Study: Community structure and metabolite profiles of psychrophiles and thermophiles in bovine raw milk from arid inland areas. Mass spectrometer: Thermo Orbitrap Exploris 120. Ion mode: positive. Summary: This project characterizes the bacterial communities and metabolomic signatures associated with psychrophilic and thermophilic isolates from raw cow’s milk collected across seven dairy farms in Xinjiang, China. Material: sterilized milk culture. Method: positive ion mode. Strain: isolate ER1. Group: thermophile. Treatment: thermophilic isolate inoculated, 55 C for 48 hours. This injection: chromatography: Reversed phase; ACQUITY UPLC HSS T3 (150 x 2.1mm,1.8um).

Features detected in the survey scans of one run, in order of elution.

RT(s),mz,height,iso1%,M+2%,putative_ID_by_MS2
2,111.9684,9.6e5,-,-,
5,112.0180,1.7e6,-,-,
7,111.5219,5.7e5,-,-,
8,115.9641,1.5e6,-,-,
9,156.9906,5.7e5,5,45,
9,111.0202,6.4e6,1,-,
9,112.0179,2.6e6,-,-,
9,114.9716,1.5e6,-,-,
9,117.9595,6.5e5,-,-,
10,130.9664,2.6e6,-,-,
11,111.0202,6.1e6,-,-,
11,100.5099,3.6e6,-,-,
11,115.9640,1.5e6,-,-,
11,100.0138,6.0e5,-,-,
12,128.9508,5.5e5,-,-,
13,112.0179,2.3e6,-,-,
13,282.9103,8.1e5,-,-,
13,149.9560,5.6e5,-,-,
14,158.9613,1.6e7,-,-,
14,171.9930,2.2e6,5,-,
14,199.9879,1.7e6,-,-,
14,303.8839,8.5e5,-,-,
14,241.8839,6.8e5,-,-,
14,156.9660,1.1e6,-,-,
15,100.5099,3.2e6,-,-,
15,130.9664,2.8e6,2,-,
15,137.9875,1.1e6,-,-,
16,130.9664,2.8e6,2,-,
17,130.9664,3.0e6,-,-,
17,100.5099,2.9e6,1,-,
18,258.8865,7.6e5,-,-,
19,112.0179,1.5e6,-,-,
19,148.9770,2.6e6,-,-,
19,118.0862,5.6e5,-,-,
21,115.9641,1.1e6,-,-,
22,186.9563,4.3e6,4,-,
22,176.9719,3.0e6,-,-,
22,110.0200,1.1e6,-,-,
24,100.5099,2.3e6,-,-,
24,114.9715,2.1e6,3,-,
27,112.0179,8.2e5,-,-,
29,115.9641,8.3e5,-,-,
30,112.0182,6.0e5,-,-,
31,115.9641,7.7e5,-,-,
32,110.0200,7.6e5,-,-,
34,115.9643,5.8e5,-,-,
35,118.0862,6.3e5,-,-,
37,110.0200,6.7e5,-,-,
38,141.9586,2.5e6,-,-,
38,125.0378,1.9e6,-,-,
38,250.9605,7.1e5,22,-,
38,227.9444,6.6e5,-,-,
38,112.0062,2.8e6,-,-,
38,244.9467,1.7e6,15,13,
39,110.0086,2.8e7,-,-,
39,169.0458,2.3e6,15,17,
39,241.9996,2.8e7,26,28,
39,265.0156,1.3e7,29,28,
39,146.0298,3.0e6,-,-,
39,124.0411,2.3e6,6,-,
39,141.0509,2.3e6,-,-,
39,218.9836,1.6e6,21,26,
39,423.9549,1.1e6,-,-,
39,302.9359,8.0e5,-,-,
39,429.8477,7.4e5,27,38,
39,286.9584,7.4e5,-,-,
39,424.9560,6.8e5,-,-,
39,168.0505,6.7e5,-,-,
39,119.0139,6.5e5,-,-,
39,118.0349,6.3e5,-,-,
39,556.8587,6.0e5,-,-,
39,137.0067,5.9e5,-,-,
39,276.9476,5.9e5,-,-,
39,245.9946,5.7e5,-,-,
39,144.9568,5.6e5,-,-,
40,151.0352,5.2e7,12,16,
40,128.0192,4.5e7,11,15,
40,123.0403,1.8e7,4,13,
40,223.9890,8.7e6,24,26,
40,100.0243,7.1e6,3,14,
40,234.9612,6.2e6,12,15,
40,112.0062,4.3e6,4,-,
40,111.0095,3.9e6,8,5,
40,346.9085,3.1e6,-,-,
40,398.9053,1.6e6,44,37,
40,147.5159,1.3e6,-,-,
40,330.9310,1.3e6,30,32,
40,138.5107,1.2e6,-,-,
40,371.9575,1.1e6,26,27,
40,416.9168,1.0e6,-,-,
40,111.0120,9.5e5,-,-,
40,182.9621,9.3e5,-,-,
40,117.9974,9.2e5,-,-,
40,101.0251,9.0e5,-,-,
40,110.5415,8.6e5,-,-,
40,400.9387,8.1e5,-,-,
40,425.9529,7.1e5,38,-,
40,426.9001,7.0e5,-,-,
40,261.9701,6.6e5,-,-,
40,439.9324,6.4e5,-,-,
40,414.8833,5.8e5,-,-,
40,127.5031,5.7e5,-,-,
40,258.9369,5.6e5,-,-,
40,296.9709,5.6e5,-,-,
40,125.9862,1.0e8,-,-,
40,239.9666,4.4e7,14,15,
40,257.9772,2.2e7,15,15,
40,216.9506,1.4e7,12,15,
40,102.0338,7.0e6,-,-,
40,198.9399,3.7e6,14,16,
40,129.9791,2.5e6,-,-,
40,136.0080,2.4e6,-,-,
40,442.8780,2.2e6,35,32,
40,353.9469,1.9e6,33,25,
40,328.8977,1.6e6,16,12,
40,274.9147,9.4e5,-,-,
40,348.9416,8.7e5,32,21,
40,572.8357,7.4e5,46,34,
40,414.3899,5.7e5,-,-,
40,472.3798,5.6e5,55,-,
40,280.9931,4.0e6,19,13,
40,369.9245,3.4e6,18,13,
40,127.0027,3.1e6,-,-,
40,458.8560,3.1e6,20,18,
40,162.0073,1.3e6,-,-,
40,243.9596,1.1e6,-,-,
40,364.9192,9.3e5,17,-,
40,185.0233,8.6e5,-,-,
40,463.3918,5.9e5,44,-,
40,255.9444,1.4e7,6,-,
40,232.9282,1.1e7,5,2,
40,344.8754,1.7e6,-,-,
40,385.9021,1.6e6,12,-,
40,134.9915,1.4e6,-,-,
40,139.0178,1.1e6,-,-,
40,147.9897,8.4e5,-,-,
40,115.4947,8.4e5,-,-,
40,259.9369,7.3e5,-,-,
40,366.4051,6.9e5,-,-,
40,387.9352,6.3e5,-,-,
40,471.3799,6.2e5,54,-,
40,236.9211,6.0e5,-,-,
40,153.0393,5.7e5,-,-,
40,102.5354,5.6e5,-,-,
41,143.9968,2.7e7,3,1,
41,167.0128,2.2e7,6,-,
41,214.9176,7.7e6,4,-,
41,100.0245,4.6e6,-,-,
41,126.9896,3.3e6,15,-,
41,273.9551,2.9e6,8,-,
41,250.9388,2.6e6,-,-,
41,102.9702,2.3e6,-,-,
41,362.8862,2.2e6,-,-,
41,271.9165,1.5e6,-,-,
41,474.8328,1.1e6,-,-,
41,380.8965,5.7e5,-,-,
41,237.9084,7.3e5,-,-,
42,265.9033,1.1e6,-,-,
42,260.9243,1.0e6,-,-,
42,248.9005,7.2e5,-,-,
42,247.8926,5.9e5,-,-,
42,111.0202,7.3e5,-,-,
42,114.9715,6.0e5,-,-,
43,350.8926,1.2e6,-,-,
43,282.9051,1.2e6,-,-,
43,418.8797,1.0e6,-,-,
43,334.9150,1.0e6,20,12,
43,402.9022,1.0e6,19,12,
43,266.9276,8.0e5,-,-,
43,220.9345,3.3e6,3,-,
43,152.9471,1.4e6,-,-,
43,486.8670,8.3e5,-,-,
43,470.8897,7.4e5,19,-,
43,204.9569,6.7e5,13,14,
43,554.8545,6.6e5,-,-,
43,538.8772,5.8e5,23,-,
43,690.8286,5.6e5,15,-,
44,288.9219,7.1e6,5,1,
44,424.8968,3.2e6,7,-,
44,356.9093,3.0e6,6,-,
44,272.9443,2.5e6,16,13,
44,492.8840,2.5e6,9,3,
44,560.8715,1.9e6,11,-,
44,628.8589,1.7e6,11,-,
44,696.8459,1.6e6,13,-,
44,408.9193,1.5e6,18,14,
44,340.9318,1.4e6,17,13,
44,764.8331,1.3e6,22,7,
44,476.9066,1.1e6,24,18,
44,612.8816,1.0e6,17,14,
44,832.8208,1.0e6,22,8,
44,544.8941,8.8e5,24,17,
44,680.8688,7.2e5,22,18,
44,748.8560,6.0e5,29,19,
44,226.9515,2.9e7,3,1,
44,430.9136,9.4e6,7,2,
44,362.9263,7.8e6,6,3,
44,158.9642,7.2e6,-,-,
44,498.9011,6.3e6,8,3,
44,566.8884,5.6e6,9,3,
44,634.8757,4.8e6,12,5,
44,702.8628,4.7e6,12,4,
44,770.8503,3.8e6,11,4,
44,838.8378,2.9e6,13,4,
44,906.8255,2.2e6,15,-,
44,294.9388,2.0e6,4,-,
44,974.8134,1.6e6,15,-,
44,900.8084,9.2e5,17,-,
44,736.8564,9.0e5,-,-,
44,668.8689,7.8e5,-,-,
44,301.1410,7.7e5,17,-,
44,968.7959,7.6e5,23,-,
44,835.8292,5.6e5,-,-,
44,242.9253,1.8e6,-,-,
44,304.8945,1.2e6,6,24,
44,804.8450,8.1e5,-,-,
44,446.8875,7.9e5,-,-,
44,440.8693,6.8e5,-,-,
44,872.8325,6.3e5,-,-,
44,378.9002,5.6e5,-,-,
44,106.0862,7.4e5,-,-,Diethanolamine; C4H11NO2 [M+H]+
44,253.9096,7.1e5,-,-,
46,689.2108,5.6e5,27,-,
46,186.9562,1.4e6,5,-,
46,433.0931,1.1e6,15,4,
47,527.1580,2.6e6,20,5,
47,148.9769,6.9e5,-,-,
47,280.0514,5.9e5,22,-,
47,365.1053,3.4e7,13,3,
47,211.5521,3.2e6,17,-,
47,707.2211,2.1e6,30,8,
47,130.9664,7.1e5,-,-,
47,114.9714,6.9e5,-,-,
48,158.9613,4.6e6,3,-,
48,370.0830,3.4e6,35,-,
48,362.0971,2.8e6,30,-,
48,219.5382,2.8e6,16,-,
48,203.5633,2.1e6,24,-,
48,396.0348,1.9e6,34,7,
48,442.0403,1.8e6,-,-,
48,140.0682,1.8e6,5,-,
48,738.1505,1.7e6,41,13,
48,354.1082,1.6e6,40,-,
48,381.0795,1.6e6,12,6,
48,541.1411,1.2e6,49,-,
48,533.1551,1.0e6,40,-,
48,200.0441,7.8e5,13,-,
48,181.0583,7.6e5,-,-,
48,290.0846,7.4e5,-,-,
48,437.0614,6.3e5,21,-,
48,360.1502,7.1e6,14,4,
48,325.1129,2.6e6,14,3,
48,281.0705,1.8e6,22,-,
48,113.9636,1.7e6,3,18,
48,220.5385,1.6e6,-,-,
48,371.0836,1.5e6,30,-,
48,443.0476,1.3e6,16,-,
48,289.0567,1.3e6,20,-,
48,203.0526,1.1e6,-,-,
48,273.0817,8.9e5,26,-,
48,576.0982,8.6e5,30,9,
48,145.0495,8.5e5,7,-,
48,685.2390,8.3e5,27,10,
48,176.9720,7.8e5,-,-,
48,456.0559,7.6e5,19,-,
48,466.1530,7.0e5,21,-,
48,111.0202,6.0e5,-,-,
48,414.0454,5.6e5,22,-,
48,233.9821,9.9e5,-,-,
48,100.5099,6.2e5,-,-,
48,118.0862,3.3e6,4,-,
48,224.1282,2.0e6,15,-,C12H18NO3+
48,159.0764,1.1e6,7,-,
49,433.0194,1.4e6,13,43,
49,427.0758,5.7e5,-,-,
51,131.9298,6.5e5,3,-,
51,192.1594,6.4e5,10,-,Triisopropanolamine; C9H21NO3 [M+H]+
52,194.1176,6.0e5,-,-,
52,243.1829,2.9e6,30,-,
52,221.1697,9.8e5,28,-,
52,256.8504,5.6e5,48,-,
52,202.1801,4.5e7,12,1,4-Hydroxy-1-(2-hydroxyethyl)-2;2;6;6-tetramethylpiperidine; C11H23NO2 [M+H]+
52,246.2063,1.9e6,14,1,C13H28NO3+
52,158.1539,1.4e6,10,-,
53,172.9564,1.6e6,-,-,
58,110.0200,6.1e5,-,-,
60,111.0202,7.7e5,-,-,
60,110.0200,7.7e5,-,-,
60,100.5099,5.8e5,-,-,
61,141.9586,1.3e6,-,-,
61,126.9715,7.4e5,3,-,
61,182.0292,7.9e5,4,8,
62,172.9770,4.1e6,4,-,
62,137.9875,6.6e5,5,-,
63,168.0135,5.7e5,-,-,
64,113.9637,2.5e6,-,-,
64,126.9716,7.3e5,4,-,
66,224.1282,1.6e6,13,1,C12H18NO3+
67,114.9715,8.0e5,3,-,
67,159.9690,6.7e5,-,-,
67,141.9586,1.9e6,3,6,
67,182.9851,8.8e5,-,-,
68,202.1802,9.4e6,12,1,4-Hydroxy-1-(2-hydroxyethyl)-2;2;6;6-tetramethylpiperidine; C11H23NO2 [M+H]+
68,243.1829,3.7e6,29,-,
68,194.1176,2.0e6,13,-,
68,246.2064,1.4e6,16,-,C13H28NO3+
68,186.9563,1.2e6,-,-,
68,485.3586,7.5e5,28,6,C26H49N2O6+
69,113.9636,2.6e6,2,10,
72,110.0200,8.3e5,-,-,
75,110.0200,9.0e5,-,-,
77,195.1227,6.7e5,10,-,
78,110.0200,8.9e5,-,-,
78,176.9719,6.7e5,-,-,
81,154.9903,6.6e5,-,-,
82,243.1829,6.4e6,29,-,
82,158.9613,4.0e6,-,-,
82,302.1962,1.2e6,17,2,C15H28NO5+
83,110.0200,9.1e5,-,-,
84,130.9664,6.2e5,-,-,
88,111.0202,5.8e5,-,-,
92,221.1697,1.0e6,26,-,
92,110.0199,8.8e5,-,-,
94,110.0200,8.6e5,-,-,
105,110.0200,8.5e5,-,-,
106,141.9586,1.2e6,-,-,
108,110.0200,7.6e5,-,-,
110,110.0200,7.9e5,-,-,
119,110.0200,8.2e5,-,-,
122,110.0200,7.5e5,-,-,
125,110.0200,8.0e5,-,-,
128,141.9586,1.2e6,-,-,
129,200.0473,6.9e6,10,33,
129,154.0418,9.6e5,10,34,
129,118.0862,7.3e5,-,-,C5H12NO2+
133,110.0200,7.4e5,-,-,
134,110.0200,7.0e5,-,-,
138,110.0200,7.3e5,-,-,
141,316.2118,8.4e5,-,-,
142,110.0200,7.7e5,-,-,
147,110.0200,7.4e5,-,-,
155,141.9586,1.1e6,-,-,
160,110.0200,7.1e5,-,-,
163,114.0913,2.2e6,7,-,
163,110.0200,7.0e5,-,-,
167,110.0200,7.0e5,-,-,
170,110.0200,7.0e5,-,-,
172,110.0200,6.6e5,-,-,
174,110.0200,6.9e5,-,-,
175,110.0200,6.7e5,-,-,
178,110.0200,6.8e5,-,-,
181,110.0200,6.9e5,-,-,
182,110.0200,6.9e5,-,-,
186,110.0200,6.9e5,-,-,
188,110.0200,7.1e5,-,-,
192,130.1590,5.9e5,9,-,
193,110.0200,7.7e5,-,-,
198,110.0200,8.0e5,-,-,
201,256.8505,6.7e6,47,-,
201,384.7721,4.6e6,47,-,
203,316.2118,5.7e6,17,2,C16H30NO5+
203,242.1751,3.6e6,50,-,
203,362.7591,1.4e6,44,-,
206,110.0200,9.3e5,-,-,
207,110.0200,9.2e5,-,-,
207,271.5259,7.4e5,58,-,
209,110.0200,9.7e5,-,-,
210,110.0200,9.8e5,-,-,
212,110.0200,1.0e6,-,-,
213,300.1988,4.9e6,34,-,
213,599.3901,2.0e6,38,8,
214,272.1857,9.2e5,17,-,C14H26NO4+
214,110.0200,1.0e6,-,-,
215,252.6777,8.5e5,-,-,
216,336.5679,6.0e5,-,-,
216,526.3611,9.1e5,-,-,
217,425.7749,7.7e5,58,-,
217,284.1857,1.3e6,50,-,
217,304.8645,6.6e5,41,-,
217,526.8628,6.3e5,-,-,
218,351.5777,6.9e5,-,-,
218,315.2040,6.2e5,33,-,
218,294.8611,1.2e7,52,-,
218,441.7879,6.5e6,53,-,
218,263.6842,1.6e6,21,-,
218,263.9351,9.4e5,-,-,
218,882.5685,7.4e5,49,15,
218,300.1987,1.5e7,33,-,
218,351.2433,1.0e6,-,-,
219,599.3901,2.7e6,33,8,
219,280.1857,8.0e6,50,-,
219,419.7748,2.4e6,53,-,
220,110.0200,1.3e6,-,-,
221,309.5365,1.1e6,56,-,
221,278.1857,6.5e6,32,-,
221,463.8009,6.2e5,54,-,
222,281.1857,9.2e5,26,-,
223,281.4364,6.4e5,-,-,
223,248.2221,1.3e6,14,-,
223,374.5784,6.2e5,72,-,
